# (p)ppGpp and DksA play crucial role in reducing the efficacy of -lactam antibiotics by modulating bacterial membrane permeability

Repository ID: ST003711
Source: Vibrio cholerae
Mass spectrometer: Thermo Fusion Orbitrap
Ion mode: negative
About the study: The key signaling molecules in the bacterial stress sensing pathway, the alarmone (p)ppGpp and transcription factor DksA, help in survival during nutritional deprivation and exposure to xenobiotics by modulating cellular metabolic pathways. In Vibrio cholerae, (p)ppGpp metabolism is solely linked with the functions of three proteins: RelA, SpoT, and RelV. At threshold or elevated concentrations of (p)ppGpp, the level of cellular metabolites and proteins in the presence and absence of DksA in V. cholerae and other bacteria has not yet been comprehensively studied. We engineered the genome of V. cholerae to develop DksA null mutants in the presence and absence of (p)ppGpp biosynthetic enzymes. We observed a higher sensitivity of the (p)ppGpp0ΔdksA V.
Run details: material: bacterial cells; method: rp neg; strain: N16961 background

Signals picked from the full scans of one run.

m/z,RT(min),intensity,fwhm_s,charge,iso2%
224.9793,8.20,6.2e3,37,-,-
327.9213,8.23,2.0e4,179,-,-
257.0055,8.23,1.2e4,60,-,-
204.9567,8.23,1.1e4,121,-,-
239.0113,8.23,8.5e3,30,-,-
193.0093,8.23,7.4e3,50,-,-
408.8871,8.23,6.4e3,78,-,-
275.0160,8.23,6.2e3,14,-,-
432.8656,8.23,5.2e3,18,-,-
492.8990,8.23,5.1e3,44,-,-
369.9025,8.23,4.6e3,16,-,-
301.0120,8.26,1.5e4,80,-,-
207.0050,8.26,1.4e4,69,-,-
291.9863,8.26,1.1e4,18,-,-
302.9911,8.26,9.5e3,50,-,-
282.9410,8.26,7.6e3,103,-,-
320.9817,8.26,7.3e3,21,-,-
595.8595,8.26,6.3e3,87,-,-
452.8500,8.26,6.1e3,59,-,-
718.8565,8.26,4.9e3,19,-,-
185.0028,8.26,4.8e3,23,-,-
305.0231,8.29,3.5e4,76,-,-
323.9095,8.29,2.8e4,149,-,-
350.9285,8.29,1.8e4,124,-,-
554.8909,8.29,7.3e3,67,-,-
468.8969,8.29,5.8e3,169,-,-
419.0164,8.29,5.7e3,21,-,-
272.9806,8.32,1.1e4,43,-,-
154.9327,8.32,6.5e3,85,-,-
214.9534,8.32,5.7e3,110,-,-
309.9969,8.35,3.0e4,21,-,-
208.9843,8.35,2.0e4,25,-,-
349.0131,8.35,1.5e4,60,-,-
168.0301,8.35,9.1e3,18,-,-
370.8867,8.35,6.5e3,110,-,-
345.0180,8.35,5.2e3,12,-,-
293.0068,8.38,3.6e4,25,-,-
204.9894,8.38,2.4e4,28,-,-
130.9835,8.38,1.8e4,272,-,-
261.0168,8.38,1.2e4,20,-,-
277.0089,8.38,8.8e3,43,-,-
325.9883,8.38,7.9e3,55,-,-
295.0213,8.38,4.7e3,14,-,-
224.9957,8.41,3.6e4,37,-,-
145.0869,8.41,2.9e4,11,-,-
91.0142,8.41,1.9e4,41,-,-
170.9874,8.41,1.4e4,55,-,-
90.9937,8.41,1.3e4,35,-,-
385.8800,8.41,8.8e3,80,-,-
282.9780,8.41,8.1e3,25,-,-
324.0125,8.41,8.0e3,21,-,-
479.8690,8.41,8.0e3,144,-,-
321.9969,8.41,6.9e3,35,-,-
146.9873,8.41,6.7e3,30,-,-
235.0200,8.41,6.2e3,9,-,-
206.9887,8.44,3.5e4,16,-,-
171.1026,8.44,3.2e4,9,-,-
146.9614,8.44,2.0e4,68,-,-
531.8837,8.44,1.3e4,129,-,-
462.8787,8.44,1.2e4,188,-,-
253.0106,8.44,1.2e4,76,-,-
422.9912,8.44,1.1e4,16,-,-
166.9243,8.44,9.8e3,152,-,-
437.0069,8.44,7.8e3,23,-,-
326.9035,8.47,2.6e4,303,-,-
582.8810,8.47,1.5e4,124,-,-
205.0094,8.47,1.4e4,67,-,-
310.0015,8.47,1.4e4,41,-,-
354.0031,8.47,1.1e4,37,-,-
219.0051,8.47,9.6e3,51,-,-
346.9974,8.47,8.4e3,53,-,-
498.9161,8.47,8.3e3,46,-,-
127.0010,8.47,5.7e3,28,-,-
333.0182,8.49,2.5e4,59,-,-
274.9962,8.49,2.1e4,41,-,-
352.9881,8.49,1.3e4,43,-,-
315.0276,8.49,1.1e4,55,-,-
313.0120,8.49,1.0e4,55,-,-
229.0101,8.49,7.4e3,51,-,-
412.8990,8.49,7.3e3,67,-,-
230.9000,8.49,6.8e3,46,-,-
142.9924,8.49,6.7e3,66,-,-
248.8873,8.49,6.7e3,27,-,-
456.8616,8.49,6.5e3,94,-,-
268.9852,8.52,3.2e4,32,-,-
514.8935,8.52,2.6e4,126,-,-
307.0025,8.52,2.1e4,57,-,-
186.9988,8.52,1.8e4,48,-,-
537.9006,8.52,1.6e4,92,-,-
91.0142,8.52,1.0e4,9,-,-
375.9852,8.52,8.8e3,46,-,-
304.9868,8.55,3.0e4,53,-,-
319.0025,8.55,2.5e4,78,-,-
250.9950,8.55,2.4e4,69,-,-
255.0263,8.55,1.6e4,60,-,-
232.9148,8.55,1.5e4,153,-,-
486.9034,8.55,8.1e3,82,-,-
521.8549,8.55,8.0e3,59,-,-
257.9191,8.55,7.8e3,101,-,-
614.2738,8.55,7.5e3,20,-,-
331.0225,8.55,7.5e3,55,-,-
364.9880,8.55,7.4e3,34,-,-
393.9757,8.55,7.2e3,25,-,-
242.9862,8.58,3.5e4,30,-,-
306.9824,8.58,3.4e4,25,-,-
286.9762,8.58,2.7e4,21,-,-
395.9088,8.58,2.5e4,140,-,-
243.0062,8.58,1.5e4,68,-,-
287.0325,8.58,1.4e4,60,-,-
384.8623,8.58,1.4e4,112,-,-
459.8844,8.58,1.3e4,105,-,-
172.8678,8.58,1.1e4,156,-,-
508.8766,8.58,8.1e3,69,-,-
198.9226,8.58,6.6e3,14,-,-
300.9916,8.61,3.3e4,28,-,-
190.9937,8.61,1.9e4,48,-,-
325.0133,8.61,1.7e4,23,-,-
174.9987,8.61,1.5e4,23,-,-
342.0081,8.61,1.4e4,37,-,-
316.8747,8.61,1.1e4,128,-,-
371.9935,8.61,1.1e4,28,-,-
281.0057,8.61,1.0e4,44,-,-
225.0156,8.61,8.5e3,39,-,-
599.8712,8.61,7.8e3,96,-,-
453.8675,8.61,7.0e3,82,-,-
369.0355,8.64,2.9e4,59,-,-
271.0012,8.64,2.5e4,73,-,-
236.9957,8.64,2.0e4,48,-,-
391.8970,8.64,1.8e4,98,-,-
411.8813,8.64,1.4e4,215,-,-
265.0108,8.64,1.4e4,48,-,-
413.0256,8.64,1.4e4,60,-,-
233.0044,8.64,1.1e4,41,-,-
325.9065,8.64,1.0e4,105,-,-
363.0288,8.64,7.2e3,67,-,-
401.9257,8.67,3.3e4,147,-,-
197.9632,8.67,3.2e4,222,-,-
520.9104,8.67,2.8e4,103,-,-
91.0142,8.67,1.6e4,36,-,-
251.0927,8.67,1.5e4,7,-,-
152.0352,8.67,1.5e4,11,-,-
195.0050,8.67,1.4e4,16,-,-
159.1026,8.67,1.4e4,7,-,-
327.9921,8.67,9.8e3,20,-,-
345.0181,8.67,9.0e3,18,-,-
301.0482,8.67,8.2e3,36,-,-
289.0080,8.70,3.0e4,55,-,-
260.9967,8.70,2.9e4,34,-,-
339.0088,8.70,2.9e4,44,-,-
278.9913,8.70,2.1e4,9,-,-
319.0387,8.70,2.0e4,62,-,-
263.0121,8.70,1.9e4,25,-,-
379.9312,8.70,1.3e4,114,-,-
386.0092,8.70,1.1e4,25,-,-
309.0143,8.70,1.1e4,25,-,-
252.9907,8.73,2.6e4,53,-,-
294.9988,8.73,2.0e4,25,-,-
308.9164,8.73,1.7e4,89,-,-
321.0183,8.73,1.4e4,57,-,-
343.9787,8.73,1.1e4,11,-,-
403.9995,8.73,8.8e3,18,-,-
394.8910,8.76,3.2e4,245,-,-
288.9918,8.76,3.0e4,68,-,-
311.0133,8.76,2.9e4,23,-,-
324.9931,8.76,2.6e4,52,-,-
257.0020,8.76,2.1e4,52,-,-
588.8980,8.76,1.9e4,82,-,-
368.8898,8.76,1.8e4,101,-,-
343.0029,8.76,1.8e4,20,-,-
215.9218,8.76,1.8e4,112,-,-
202.9937,8.76,1.6e4,53,-,-
351.0450,8.76,1.6e4,41,-,-
504.8647,8.76,1.3e4,57,-,-
312.9915,8.76,1.3e4,25,-,-
271.0175,8.76,1.1e4,41,-,-
249.9640,8.76,8.8e3,87,-,-
347.0338,8.76,8.7e3,34,-,-
181.9174,8.76,8.3e3,90,-,-
377.0244,8.76,8.2e3,23,-,-
425.0256,8.76,7.7e3,27,-,-
317.9515,8.76,7.4e3,76,-,-
387.1147,8.76,7.0e3,85,-,-
354.9837,8.79,3.3e4,50,-,-
303.0074,8.79,3.2e4,57,-,-
292.9870,8.79,3.1e4,32,-,-
342.9836,8.79,2.4e4,34,-,-
218.9887,8.79,2.1e4,28,-,-
300.9024,8.79,1.8e4,91,-,-
298.9966,8.79,1.6e4,41,-,-
300.9685,8.79,1.3e4,12,-,-
342.0023,8.79,1.0e4,20,-,-
282.9410,8.79,8.5e3,20,-,-
393.8940,8.79,8.4e3,62,-,-
509.0078,8.79,7.9e3,21,-,-
228.9636,8.79,7.0e3,12,-,-
446.9061,8.82,3.2e4,151,-,-
267.0063,8.82,2.4e4,41,-,-
255.0063,8.82,2.2e4,44,-,-
510.8816,8.82,1.7e4,85,-,-
216.9372,8.82,1.1e4,96,-,-
